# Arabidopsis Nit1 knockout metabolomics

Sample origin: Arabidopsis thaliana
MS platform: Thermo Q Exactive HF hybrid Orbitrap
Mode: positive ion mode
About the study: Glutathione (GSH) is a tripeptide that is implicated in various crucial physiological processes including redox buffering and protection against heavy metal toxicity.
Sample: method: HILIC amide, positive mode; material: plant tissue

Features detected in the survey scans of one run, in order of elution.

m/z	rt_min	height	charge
224.0921	4.76	5.7e5	-
214.0776	4.77	7.5e5	-
137.0460	4.77	6.3e5	-
528.1807	4.78	3.3e6	1
267.0980	4.78	3.1e6	-
67.0246	4.78	1.3e6	-
269.1017	4.78	1.2e6	-
67.0257	4.78	8.0e5	-
385.1357	4.78	5.9e5	-
136.0619	4.79	4.6e6	1
138.1279	4.79	3.0e6	1
142.0865	4.79	2.8e6	1
417.1331	4.79	2.5e6	-
118.0652	4.79	2.1e6	-
436.1231	4.79	1.1e6	1
342.2281	4.79	1.1e6	1
400.1067	4.79	9.5e5	1
420.1495	4.79	6.6e5	-
372.2023	4.80	5.6e6	1
218.1035	4.80	2.3e6	1
478.1242	4.80	2.1e6	1
343.2961	4.80	1.8e6	1
300.1658	4.80	1.7e6	1
762.4920	4.80	8.8e5	1
170.1001	4.80	6.2e5	-
214.1022	4.81	7.8e5	-
155.0705	4.83	2.3e6	1
418.1353	4.83	2.0e6	1
704.4874	4.83	5.9e5	1
350.1451	4.83	8.1e5	-
363.1411	4.83	7.4e5	1
171.0654	4.83	7.0e5	-
373.0900	4.83	6.8e5	1
208.0430	4.83	6.5e5	-
702.4716	4.84	5.8e5	1
404.1922	4.85	4.7e6	1
370.0961	4.85	2.1e6	1
146.0604	4.85	1.4e6	1
291.0295	4.85	9.6e5	-
613.4836	4.85	7.2e5	1
284.1708	4.86	8.8e5	-
408.0521	4.87	3.1e6	1
425.1215	4.87	2.0e6	1
409.1477	4.87	6.4e5	-
267.1444	4.87	6.1e5	1
354.1764	4.88	9.5e5	1
289.1262	4.90	1.4e6	1
305.1002	4.90	1.3e6	1
61.0400	4.90	1.1e6	-
375.1058	4.90	9.0e5	-
458.2392	4.90	6.3e5	1
392.0755	4.90	4.3e6	1
720.5549	4.90	2.0e6	1
591.1482	4.90	1.8e6	1
481.1113	4.90	1.4e6	1
676.4558	4.90	1.4e6	1
355.1182	4.90	1.3e6	1
324.1302	4.90	1.2e6	1
460.1820	4.90	1.2e6	1
83.0605	4.90	1.0e6	-
575.1745	4.90	9.9e5	1
373.1287	4.91	4.2e6	1
88.0759	4.91	3.6e6	-
376.1006	4.91	1.7e6	1
92.0371	4.91	1.3e6	-
343.2960	4.91	9.0e5	-
319.1368	4.91	8.3e5	-
137.0599	4.91	6.1e5	-
371.1455	4.92	2.5e6	-
192.0658	4.92	1.7e6	1
97.0762	4.92	6.7e5	-
130.0652	4.93	1.3e6	-
214.1017	4.93	7.3e5	-
77.0390	4.93	6.0e5	-
674.4403	4.94	1.4e6	1
140.0820	4.94	8.0e5	-
116.0707	4.94	7.3e5	-
100.1122	4.95	4.3e6	1
526.1120	4.95	8.9e5	1
558.1913	4.95	7.4e5	1
113.1636	4.96	4.8e6	-
130.0653	4.96	4.8e6	1
470.1452	4.96	2.2e6	1
505.1825	4.96	1.4e6	1
64.3508	4.96	6.2e5	-
103.1313	4.96	6.0e5	-
528.1808	4.97	4.4e6	1
362.1352	4.97	8.9e5	-
259.1235	4.97	8.1e5	1
153.1276	4.97	1.4e6	1
676.4558	4.99	7.1e5	-
77.0389	4.99	5.8e5	-
105.4165	4.99	6.4e5	-
160.0759	5.00	2.9e6	1
177.0661	5.00	1.9e6	1
436.1230	5.00	9.5e5	1
86.0966	5.00	7.6e5	-
102.8208	5.00	6.9e5	-
104.3994	5.00	6.5e5	-
138.1279	5.01	4.9e6	1
